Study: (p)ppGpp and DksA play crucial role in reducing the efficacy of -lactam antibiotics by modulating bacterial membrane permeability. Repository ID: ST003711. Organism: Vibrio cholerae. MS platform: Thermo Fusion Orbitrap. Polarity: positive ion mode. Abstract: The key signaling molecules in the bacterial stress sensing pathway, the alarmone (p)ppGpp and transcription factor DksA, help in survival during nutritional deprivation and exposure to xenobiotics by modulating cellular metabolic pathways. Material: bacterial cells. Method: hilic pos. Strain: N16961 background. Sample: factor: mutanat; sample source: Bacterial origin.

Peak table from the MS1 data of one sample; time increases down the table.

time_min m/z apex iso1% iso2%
3.08 274.1760 2.8e4 - -
3.08 443.2865 2.7e4 - -
3.08 416.2506 2.3e4 - -
3.08 399.2603 2.2e4 - -
3.08 334.1973 2.1e4 - -
3.08 460.2767 2.0e4 - -
3.08 657.3929 1.7e4 - -
3.08 385.2446 1.2e4 - -
3.08 429.2708 1.1e4 - -
3.08 439.2915 8.6e3 - -
3.08 69.0449 5.4e3 - -
3.08 221.1382 5.2e3 - -
3.11 189.1234 7.6e4 - -
3.11 246.1448 6.2e4 - -
3.11 276.1554 5.3e4 - -
3.11 320.1816 5.3e4 - -
3.11 330.2023 3.4e4 - -
3.11 242.2843 3.3e4 - -
3.11 260.1605 3.2e4 - -
3.11 456.2817 2.8e4 - -
3.11 228.2686 2.8e4 - -
3.11 331.1977 2.3e4 - -
3.11 254.9669 2.0e4 - -
3.11 316.1755 1.9e4 - -
3.11 302.1500 1.7e4 - -
3.11 486.2922 1.7e4 - -
3.11 430.2661 1.5e4 - -
3.11 425.2760 1.4e4 - -
3.11 260.1856 1.4e4 - -
3.11 222.2110 1.0e4 - -
3.11 387.3218 8.8e3 - -
3.11 71.0857 7.9e3 - -
3.14 377.1455 7.9e4 25 -
3.14 229.1547 5.4e4 - -
3.14 567.2774 4.7e4 - -
3.14 300.1918 3.9e4 - -
3.14 361.2082 3.0e4 - -
3.14 314.2075 2.5e4 - -
3.14 320.2948 1.9e4 - -
3.14 102.1279 1.9e4 - -
3.14 346.2225 1.4e4 - -
3.14 316.1868 1.2e4 - -
3.14 534.2911 1.1e4 - -
3.14 203.0855 9.7e3 - -
3.14 526.2552 9.5e3 - -
3.14 94.0401 8.6e3 - -
3.14 501.3029 6.1e3 - -
3.14 611.1847 5.6e3 - -
3.17 323.0384 4.6e4 - -
3.17 153.0407 4.5e4 - -
3.17 95.0241 4.0e4 - -
3.17 361.1394 3.9e4 - -
3.17 228.2322 2.0e4 - -
3.17 223.9390 1.4e4 - -
3.17 151.0035 1.2e4 - -
3.17 394.1975 9.6e3 - -
3.17 189.9604 8.9e3 - -
3.17 292.2200 8.5e3 - -
3.17 120.0808 6.1e3 - -
3.17 264.2533 5.7e3 - -
3.20 238.2273 7.7e4 - -
3.20 187.9622 5.7e4 - -
3.20 112.1192 4.6e4 - -
3.20 223.2886 3.8e4 - -
3.20 222.8990 3.5e4 - -
3.23 245.0755 7.8e4 9 -
3.23 130.1591 7.4e4 - -
3.23 203.2200 5.3e4 - -
3.23 293.2434 4.4e4 16 -
3.23 246.2426 4.0e4 - -
3.23 139.9147 3.3e4 - -
3.23 322.2952 2.8e4 - -
3.23 171.9884 2.7e4 - -
3.23 468.5818 1.8e4 - -
3.23 297.8716 1.5e4 - -
3.23 207.9650 1.1e4 - -
3.23 575.3192 1.0e4 - -
3.23 256.2635 8.8e3 - -
3.23 215.8446 7.6e3 - -
3.23 511.5749 7.5e3 - -
3.23 556.2753 6.6e3 - -
3.23 98.9189 6.1e3 - -
3.23 187.1264 6.0e3 - -
3.23 287.2217 5.8e3 - -
3.26 262.7578 4.9e4 - -
3.26 336.6905 4.6e4 - -
3.26 260.7609 4.0e4 - -
3.26 338.6880 3.0e4 - -
3.26 334.6934 3.0e4 - -
3.26 320.7167 2.7e4 - -
3.26 246.7840 2.2e4 - -
3.26 287.7798 2.1e4 - -
3.26 470.5791 2.1e4 - -
3.26 289.7771 2.0e4 - -
3.26 213.8472 1.8e4 - -
3.26 486.5533 1.7e4 - -
3.26 318.7194 1.7e4 - -
3.26 484.5559 1.7e4 - -
3.26 394.6492 1.6e4 - -
3.26 477.3090 1.5e4 - -
